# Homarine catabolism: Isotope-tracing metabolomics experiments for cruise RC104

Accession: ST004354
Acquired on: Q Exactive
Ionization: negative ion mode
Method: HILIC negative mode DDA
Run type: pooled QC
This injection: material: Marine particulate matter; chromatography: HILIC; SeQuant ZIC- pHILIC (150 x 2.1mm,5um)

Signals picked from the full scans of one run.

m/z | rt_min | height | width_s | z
135.067 | 16.37 | 2.4e4 | 10 | -
184.062 | 16.37 | 2.4e4 | 12 | -
160.062 | 16.37 | 2.3e4 | 45 | -
156.056 | 16.37 | 2.3e4 | 10 | -
126.030 | 16.37 | 2.2e4 | 4 | -
147.030 | 16.37 | 1.7e4 | 23 | -
67.029 | 16.37 | 1.7e4 | 9 | -
129.029 | 16.37 | 1.5e4 | 10 | -
271.886 | 16.37 | 1.5e4 | 32 | -
148.062 | 16.37 | 1.5e4 | 11 | -
196.062 | 16.37 | 1.3e4 | 18 | -
211.917 | 16.39 | 1.8e4 | 25 | -
173.977 | 16.41 | 1.5e4 | 51 | -
211.911 | 16.41 | 1.2e4 | 21 | -
61.001 | 16.44 | 1.0e5 | 7 | -
190.918 | 16.44 | 6.5e4 | 113 | -
164.939 | 16.44 | 5.6e4 | 66 | -
61.016 | 16.44 | 4.8e4 | 9 | -
125.899 | 16.44 | 1.3e4 | 21 | -
117.091 | 16.46 | 1.6e4 | 42 | -
221.154 | 16.46 | 1.3e4 | 90 | -
210.078 | 16.46 | 1.2e4 | 59 | -
166.053 | 16.48 | 4.3e4 | 223 | -
61.017 | 16.48 | 4.2e4 | 8 | -
150.958 | 16.48 | 3.8e4 | 66 | -
238.907 | 16.48 | 1.2e4 | 62 | -
131.035 | 16.50 | 6.8e4 | 8 | -
75.007 | 16.50 | 6.1e4 | 71 | -
261.891 | 16.50 | 1.5e4 | 24 | -
238.888 | 16.50 | 1.4e4 | 13 | -
138.936 | 16.53 | 1.6e4 | 11 | -
78.958 | 16.55 | 2.3e4 | 113 | -
322.862 | 16.55 | 1.4e4 | 19 | -
131.035 | 16.59 | 7.9e4 | 9 | -
66.008 | 16.59 | 5.5e4 | 9 | -
212.018 | 16.59 | 3.4e4 | 12 | -
189.954 | 16.59 | 1.3e4 | 23 | -
222.929 | 16.62 | 7.3e4 | 466 | 1
121.028 | 16.62 | 3.5e4 | 26 | -
76.987 | 16.62 | 3.4e4 | 10 | -
115.050 | 16.62 | 1.6e4 | 98 | -
115.014 | 16.62 | 1.5e4 | 32 | -
176.932 | 16.64 | 3.4e4 | 31 | -
141.000 | 16.68 | 6.7e4 | 139 | -
166.061 | 16.68 | 3.5e4 | 9 | -
212.133 | 16.68 | 3.0e4 | 18 | -
165.018 | 16.68 | 2.8e4 | 21 | -
171.138 | 16.68 | 1.8e4 | 29 | -
94.040 | 16.68 | 1.6e4 | 34 | -
125.071 | 16.68 | 1.2e4 | 36 | -
209.009 | 16.70 | 5.0e4 | 19 | -
121.028 | 16.70 | 3.6e4 | 7 | -
61.036 | 16.70 | 2.6e4 | 52 | -
245.914 | 16.70 | 1.3e4 | 39 | -
273.925 | 16.70 | 1.2e4 | 19 | -
61.017 | 16.72 | 6.3e4 | 5 | -
212.026 | 16.72 | 1.7e4 | 162 | -
212.237 | 16.72 | 1.6e4 | 12 | -
112.998 | 16.72 | 1.5e4 | 55 | -
224.927 | 16.72 | 1.3e4 | 84 | -
63.991 | 16.72 | 1.2e4 | 39 | -
211.913 | 16.72 | 1.2e4 | 12 | -
61.001 | 16.74 | 9.7e4 | 15 | -
174.940 | 16.74 | 2.9e4 | 191 | -
152.926 | 16.74 | 1.8e4 | 50 | -
131.082 | 16.77 | 2.7e4 | 18 | -
212.124 | 16.77 | 1.5e4 | 20 | -
61.009 | 16.77 | 1.2e4 | 16 | -
146.054 | 16.82 | 2.3e4 | 6 | -
138.937 | 16.82 | 1.4e4 | 19 | -
131.035 | 16.84 | 8.5e4 | 19 | -
212.017 | 16.84 | 3.3e4 | 36 | -
200.093 | 16.84 | 2.0e4 | 43 | -
176.046 | 16.84 | 1.5e4 | 22 | -
316.866 | 16.84 | 1.4e4 | 25 | -
99.925 | 16.86 | 4.7e4 | 42 | -
183.067 | 16.86 | 1.5e4 | 51 | -
205.073 | 16.86 | 1.4e4 | 18 | -
214.080 | 16.88 | 1.1e5 | 34 | -
121.028 | 16.90 | 3.5e4 | 6 | -
61.002 | 16.90 | 2.3e4 | 12 | -
154.061 | 16.90 | 1.9e4 | 26 | -
274.881 | 16.90 | 1.6e4 | 26 | -
194.930 | 16.92 | 1.9e4 | 25 | -
120.019 | 16.94 | 2.6e4 | 13 | -
76.003 | 16.94 | 1.7e4 | 30 | -
134.894 | 16.99 | 1.5e4 | 23 | -
61.001 | 17.03 | 9.9e4 | 9 | -
212.019 | 17.03 | 2.7e4 | 8 | -
212.133 | 17.03 | 2.6e4 | 9 | -
185.083 | 17.05 | 2.5e4 | 10 | -
117.927 | 17.05 | 2.2e4 | 37 | -
149.035 | 17.05 | 1.5e4 | 28 | -
67.029 | 17.07 | 1.5e4 | 53 | -
90.932 | 17.09 | 1.4e4 | 80 | -
61.026 | 17.09 | 1.3e4 | 22 | -
61.115 | 17.11 | 7.8e4 | 10 | -
150.958 | 17.11 | 4.2e4 | 49 | -
212.873 | 17.11 | 4.1e4 | 10 | -
211.280 | 17.11 | 3.8e4 | 14 | -
221.154 | 17.11 | 1.3e4 | 24 | -
61.016 | 17.18 | 3.1e4 | 13 | -
223.930 | 17.18 | 1.4e4 | 25 | -
211.280 | 17.20 | 3.9e4 | 23 | -
61.014 | 17.20 | 1.7e4 | 51 | -
315.883 | 17.20 | 1.5e4 | 21 | -
294.877 | 17.22 | 1.9e4 | 18 | -
61.115 | 17.22 | 1.8e4 | 5 | -
188.057 | 17.22 | 1.6e4 | 40 | -
282.898 | 17.22 | 1.3e4 | 20 | -
238.907 | 17.22 | 1.3e4 | 29 | -
211.067 | 17.22 | 1.2e4 | 17 | -
155.999 | 17.22 | 1.2e4 | 17 | -
134.981 | 17.25 | 4.9e4 | 369 | -
121.028 | 17.25 | 3.3e4 | 20 | -
262.907 | 17.25 | 2.0e4 | 16 | -
61.036 | 17.25 | 1.4e4 | 24 | -
154.971 | 17.25 | 1.3e4 | 34 | -
114.933 | 17.25 | 1.3e4 | 27 | -
212.123 | 17.27 | 1.5e4 | 27 | -
131.035 | 17.29 | 1.0e5 | 15 | -
235.121 | 17.29 | 2.0e4 | 24 | -
192.972 | 17.29 | 1.7e4 | 41 | -
61.001 | 17.31 | 9.9e4 | 11 | -
147.055 | 17.31 | 1.6e4 | 12 | -
94.040 | 17.31 | 1.5e4 | 18 | -
137.054 | 17.31 | 1.4e4 | 39 | -
198.956 | 17.34 | 2.3e4 | 87 | -
125.899 | 17.34 | 1.2e4 | 39 | -
94.913 | 17.36 | 1.5e4 | 53 | -
172.970 | 17.37 | 3.0e4 | 53 | -
228.070 | 17.37 | 2.9e4 | 29 | -
84.027 | 17.37 | 1.7e4 | 36 | -
256.947 | 17.37 | 1.6e4 | 106 | -
85.003 | 17.37 | 1.4e4 | 22 | -
134.972 | 17.37 | 1.3e4 | 21 | -
208.941 | 17.39 | 3.0e4 | 9 | -
117.045 | 17.39 | 1.7e4 | 51 | -
131.035 | 17.44 | 8.3e4 | 9 | -
112.936 | 17.44 | 2.0e4 | 21 | -
158.035 | 17.44 | 1.9e4 | 32 | -
162.078 | 17.44 | 1.6e4 | 17 | -
236.914 | 17.44 | 1.5e4 | 53 | -
61.017 | 17.46 | 4.0e4 | 13 | -
208.949 | 17.46 | 2.8e4 | 35 | -
274.881 | 17.46 | 2.0e4 | 20 | -
216.930 | 17.46 | 1.2e4 | 30 | -
150.958 | 17.49 | 4.0e4 | 58 | -
61.036 | 17.49 | 3.4e4 | 18 | -
132.019 | 17.49 | 1.6e4 | 16 | -
126.030 | 17.49 | 1.5e4 | 70 | -
228.088 | 17.51 | 1.4e4 | 14 | -
61.017 | 17.56 | 5.3e4 | 3 | -
294.877 | 17.56 | 1.9e4 | 21 | -
122.071 | 17.56 | 1.6e4 | 68 | -
176.941 | 17.56 | 1.3e4 | 17 | -
98.966 | 17.57 | 1.1e5 | 23 | -
61.115 | 17.57 | 7.4e4 | 14 | -
211.280 | 17.57 | 3.4e4 | 8 | -
261.891 | 17.57 | 3.2e4 | 6 | -
212.018 | 17.57 | 3.2e4 | 39 | -
214.933 | 17.59 | 6.2e4 | 135 | -
121.028 | 17.59 | 3.6e4 | 12 | -
147.030 | 17.59 | 1.7e4 | 51 | -
196.935 | 17.59 | 1.4e4 | 13 | -
133.051 | 17.61 | 1.1e5 | 22 | -
108.019 | 17.61 | 7.8e4 | 39 | -
89.013 | 17.61 | 3.2e4 | 19 | -
76.987 | 17.61 | 2.8e4 | 19 | -
107.037 | 17.61 | 1.9e4 | 36 | -
142.040 | 17.61 | 1.8e4 | 41 | -
233.906 | 17.61 | 1.5e4 | 28 | -
256.911 | 17.64 | 1.6e4 | 46 | -
265.910 | 17.64 | 1.3e4 | 31 | -
61.036 | 17.66 | 3.2e4 | 14 | -
136.948 | 17.66 | 2.2e4 | 17 | -
212.123 | 17.66 | 1.6e4 | 54 | -
188.954 | 17.68 | 7.3e4 | 139 | -
214.081 | 17.70 | 1.2e5 | 14 | -
61.017 | 17.70 | 3.7e4 | 10 | -
238.907 | 17.70 | 1.6e4 | 46 | -
291.869 | 17.70 | 1.5e4 | 56 | -
121.028 | 17.73 | 3.0e4 | 9 | -
190.073 | 17.73 | 2.6e4 | 14 | -
220.916 | 17.73 | 2.5e4 | 14 | -
135.030 | 17.73 | 2.5e4 | 27 | -
161.082 | 17.73 | 2.1e4 | 13 | -
176.046 | 17.73 | 1.6e4 | 29 | -
159.030 | 17.73 | 1.3e4 | 51 | -
336.862 | 17.73 | 1.3e4 | 10 | -
176.057 | 17.73 | 1.2e4 | 12 | -
134.972 | 17.73 | 1.2e4 | 15 | -
61.004 | 17.73 | 1.2e4 | 14 | -
130.040 | 17.75 | 1.1e5 | 14 | -
117.019 | 17.75 | 2.2e4 | 10 | -
146.054 | 17.75 | 1.7e4 | 13 | -
176.082 | 17.75 | 1.4e4 | 22 | -
115.029 | 17.75 | 1.3e4 | 26 | -
200.057 | 17.75 | 1.3e4 | 17 | -
194.930 | 17.75 | 1.3e4 | 32 | -
212.094 | 17.77 | 1.1e5 | 43 | 1
215.068 | 17.77 | 1.4e4 | 10 | -
212.237 | 17.77 | 1.4e4 | 42 | -
62.999 | 17.77 | 1.4e4 | 27 | -
61.026 | 17.77 | 1.3e4 | 18 | -
109.003 | 17.77 | 1.3e4 | 12 | -
212.361 | 17.77 | 1.2e4 | 21 | -
76.990 | 17.79 | 1.0e5 | 285 | -
172.976 | 17.79 | 5.9e4 | 453 | -
61.003 | 17.79 | 1.8e4 | 69 | -
210.917 | 17.79 | 1.5e4 | 25 | -
169.051 | 17.79 | 1.3e4 | 15 | -
155.045 | 17.79 | 1.2e4 | 9 | -
224.927 | 17.79 | 1.2e4 | 57 | -
121.059 | 17.79 | 1.2e4 | 7 | -
186.078 | 17.81 | 5.1e4 | 13 | -
90.008 | 17.81 | 5.1e4 | 11 | -
161.046 | 17.81 | 3.1e4 | 11 | -
178.061 | 17.81 | 2.2e4 | 10 | -
76.003 | 17.81 | 2.0e4 | 33 | -
132.019 | 17.81 | 1.6e4 | 37 | -
66.008 | 17.82 | 6.4e4 | 13 | -
140.045 | 17.82 | 4.1e4 | 13 | -
123.019 | 17.82 | 3.7e4 | 13 | -
134.071 | 17.82 | 3.5e4 | 65 | -
165.077 | 17.82 | 2.5e4 | 48 | -
180.077 | 17.82 | 2.2e4 | 17 | -
118.003 | 17.82 | 2.1e4 | 33 | -
162.078 | 17.82 | 1.9e4 | 20 | -
115.014 | 17.82 | 1.8e4 | 13 | -
174.078 | 17.82 | 1.7e4 | 41 | -
112.998 | 17.82 | 1.4e4 | 23 | -
103.039 | 17.82 | 1.3e4 | 30 | -
206.162 | 17.85 | 1.9e4 | 165 | -
93.000 | 17.85 | 1.5e4 | 17 | -
203.093 | 17.85 | 1.5e4 | 29 | -
212.950 | 17.87 | 1.5e4 | 40 | -
191.975 | 17.87 | 1.4e4 | 42 | -
295.887 | 17.89 | 1.6e4 | 65 | -
224.907 | 17.89 | 1.6e4 | 51 | -
282.898 | 17.89 | 1.4e4 | 21 | -
211.280 | 17.92 | 3.8e4 | 24 | -
212.019 | 17.94 | 2.3e4 | 14 | -
85.039 | 17.94 | 1.8e4 | 14 | -
245.914 | 17.94 | 1.5e4 | 9 | -
97.003 | 17.94 | 1.4e4 | 45 | -
79.029 | 17.94 | 1.4e4 | 19 | -
152.926 | 17.96 | 1.8e4 | 16 | -
157.011 | 17.96 | 1.5e4 | 22 | -
109.076 | 17.98 | 2.9e4 | 15 | -
205.073 | 17.98 | 1.9e4 | 32 | -
225.089 | 17.98 | 1.6e4 | 23 | -
233.906 | 18.03 | 1.3e4 | 12 | -
172.051 | 18.03 | 1.2e4 | 9 | -
121.028 | 18.04 | 3.0e4 | 13 | -
131.035 | 18.07 | 1.1e5 | 8 | 1
147.030 | 18.07 | 1.7e4 | 28 | -
210.078 | 18.07 | 1.7e4 | 31 | -
85.003 | 18.07 | 1.3e4 | 22 | -
169.051 | 18.07 | 1.3e4 | 13 | -
72.008 | 18.07 | 1.2e4 | 39 | -
280.905 | 18.09 | 5.5e4 | 267 | -
65.997 | 18.09 | 4.9e4 | 12 | -
69.008 | 18.09 | 3.2e4 | 18 | -
98.035 | 18.09 | 2.7e4 | 12 | -
274.881 | 18.09 | 1.7e4 | 51 | -
250.894 | 18.09 | 1.4e4 | 17 | -
61.001 | 18.11 | 1.8e4 | 15 | -
141.030 | 18.11 | 1.8e4 | 63 | -
204.088 | 18.11 | 1.6e4 | 49 | -
200.057 | 18.11 | 1.4e4 | 20 | -
216.076 | 18.11 | 1.2e4 | 13 | -
157.011 | 18.14 | 1.3e4 | 13 | -
254.403 | 18.14 | 1.3e4 | 12 | -
177.041 | 18.14 | 1.3e4 | 20 | -
176.082 | 18.16 | 1.4e4 | 21 | -
185.083 | 18.18 | 2.1e4 | 30 | -
192.963 | 18.18 | 1.2e4 | 91 | -
380.853 | 18.18 | 1.2e4 | 16 | -
284.268 | 18.20 | 1.5e4 | 54 | -
129.029 | 18.20 | 1.5e4 | 87 | -
92.966 | 18.22 | 1.7e4 | 36 | -
224.918 | 18.22 | 1.7e4 | 71 | -
225.089 | 18.22 | 1.5e4 | 23 | -
181.958 | 18.22 | 1.3e4 | 18 | -
121.028 | 18.26 | 3.1e4 | 9 | -
283.880 | 18.26 | 2.9e4 | 6 | -
172.916 | 18.26 | 2.0e4 | 29 | -
336.862 | 18.26 | 1.5e4 | 6 | -
253.902 | 18.29 | 4.2e4 | 38 | -
241.895 | 18.31 | 2.8e4 | 25 | -
61.001 | 18.33 | 9.9e4 | 8 | -
241.907 | 18.33 | 1.3e4 | 8 | -
61.017 | 18.35 | 4.3e4 | 13 | -
211.917 | 18.35 | 3.0e4 | 17 | -
192.975 | 18.35 | 1.6e4 | 13 | -
103.039 | 18.35 | 1.2e4 | 31 | -
228.089 | 18.38 | 1.8e4 | 27 | -
234.933 | 18.38 | 1.5e4 | 35 | -
105.935 | 18.40 | 2.2e4 | 10 | -
261.891 | 18.40 | 2.0e4 | 7 | -
273.925 | 18.42 | 1.8e4 | 107 | -
236.914 | 18.42 | 1.6e4 | 41 | -
254.901 | 18.42 | 1.4e4 | 26 | -
353.850 | 18.44 | 1.6e4 | 33 | -
99.055 | 18.44 | 1.4e4 | 7 | -
150.958 | 18.46 | 3.8e4 | 9 | -
158.955 | 18.46 | 1.2e4 | 28 | -
274.922 | 18.48 | 1.8e4 | 165 | -
121.028 | 18.50 | 3.9e4 | 18 | -
118.004 | 18.50 | 1.9e4 | 16 | -
212.123 | 18.50 | 1.9e4 | 46 | -
298.903 | 18.50 | 1.3e4 | 12 | -
211.067 | 18.50 | 1.3e4 | 24 | -
141.000 | 18.52 | 6.4e4 | 28 | -
212.133 | 18.52 | 3.9e4 | 12 | -
293.176 | 18.52 | 1.5e4 | 89 | -
250.948 | 18.52 | 1.4e4 | 19 | -
212.131 | 18.55 | 3.7e4 | 81 | -
238.948 | 18.55 | 3.2e4 | 131 | -
322.862 | 18.55 | 1.9e4 | 136 | -
212.027 | 18.55 | 1.9e4 | 16 | -
98.966 | 18.57 | 9.2e4 | 15 | -
210.059 | 18.57 | 5.7e4 | 224 | -
303.876 | 18.57 | 1.9e4 | 36 | -
346.877 | 18.57 | 1.6e4 | 57 | -
190.918 | 18.59 | 6.9e4 | 327 | -
210.907 | 18.59 | 1.4e4 | 13 | -
191.975 | 18.59 | 1.3e4 | 31 | -
211.281 | 18.61 | 4.8e4 | 31 | -
212.873 | 18.61 | 4.6e4 | 32 | -
61.017 | 18.63 | 6.4e4 | 7 | -
157.011 | 18.63 | 1.3e4 | 31 | -
131.035 | 18.65 | 1.0e5 | 7 | -
61.036 | 18.65 | 2.1e4 | 16 | -
212.016 | 18.67 | 3.1e4 | 13 | -
190.073 | 18.67 | 2.9e4 | 7 | -
196.062 | 18.67 | 1.8e4 | 31 | -
177.041 | 18.67 | 1.6e4 | 5 | -
115.075 | 18.69 | 9.7e4 | 292 | -
150.958 | 18.69 | 3.8e4 | 53 | -
161.046 | 18.69 | 3.7e4 | 12 | -
212.018 | 18.69 | 3.7e4 | 40 | -
121.028 | 18.69 | 3.4e4 | 12 | -
190.951 | 18.69 | 1.6e4 | 124 | -
123.030 | 18.69 | 1.4e4 | 21 | -
380.853 | 18.69 | 1.3e4 | 20 | -
225.089 | 18.69 | 1.2e4 | 12 | -
61.115 | 18.72 | 8.6e4 | 39 | -
145.097 | 18.72 | 3.5e4 | 30 | -
61.026 | 18.72 | 1.9e4 | 31 | -
61.007 | 18.72 | 1.6e4 | 26 | -
143.035 | 18.72 | 1.3e4 | 21 | -
261.891 | 18.72 | 1.3e4 | 7 | -
162.030 | 18.72 | 1.2e4 | 12 | -
98.966 | 18.74 | 8.5e4 | 30 | -
61.017 | 18.74 | 4.6e4 | 7 | -
237.124 | 18.74 | 1.6e4 | 65 | -
61.036 | 18.76 | 3.8e4 | 12 | -
182.955 | 18.76 | 1.5e4 | 73 | -
79.029 | 18.76 | 1.4e4 | 20 | -
85.039 | 18.79 | 1.7e4 | 27 | -
137.054 | 18.79 | 1.5e4 | 21 | -
117.091 | 18.79 | 1.4e4 | 75 | -
314.881 | 18.81 | 4.1e4 | 224 | -
338.896 | 18.81 | 2.0e4 | 216 | -
189.954 | 18.81 | 1.2e4 | 13 | -
174.974 | 18.83 | 1.8e4 | 55 | -
265.910 | 18.83 | 1.6e4 | 24 | -
212.110 | 18.83 | 1.3e4 | 8 | -
246.912 | 18.83 | 1.2e4 | 9 | -
157.011 | 18.85 | 1.3e4 | 9 | -
61.002 | 18.88 | 2.0e4 | 33 | -
274.922 | 18.88 | 1.7e4 | 62 | -
245.914 | 18.88 | 1.5e4 | 34 | -
188.939 | 18.88 | 1.3e4 | 17 | -
224.907 | 18.90 | 1.6e4 | 13 | -
295.887 | 18.90 | 1.5e4 | 16 | -
212.124 | 18.92 | 1.4e4 | 16 | -
188.954 | 18.93 | 7.0e4 | 50 | -
203.093 | 18.93 | 2.0e4 | 59 | -
168.041 | 18.93 | 1.3e4 | 25 | -
121.028 | 18.96 | 3.7e4 | 16 | -
96.976 | 18.96 | 3.7e4 | 41 | -
176.057 | 18.96 | 1.9e4 | 23 | -
243.100 | 18.96 | 1.7e4 | 10 | -
99.055 | 18.96 | 1.3e4 | 20 | -
146.046 | 18.96 | 1.3e4 | 30 | -
176.932 | 18.96 | 1.2e4 | 18 | -
244.903 | 18.98 | 3.1e4 | 26 | -
92.974 | 18.98 | 1.9e4 | 23 | -
236.914 | 18.98 | 1.7e4 | 57 | -
158.955 | 18.98 | 1.3e4 | 33 | -
211.280 | 19.00 | 3.8e4 | 12 | -
212.016 | 19.00 | 2.8e4 | 5 | -
256.911 | 19.00 | 1.7e4 | 77 | -
303.876 | 19.00 | 1.6e4 | 18 | -
238.888 | 19.00 | 1.5e4 | 24 | -
141.000 | 19.03 | 5.9e4 | 15 | -
126.019 | 19.03 | 1.6e4 | 26 | -
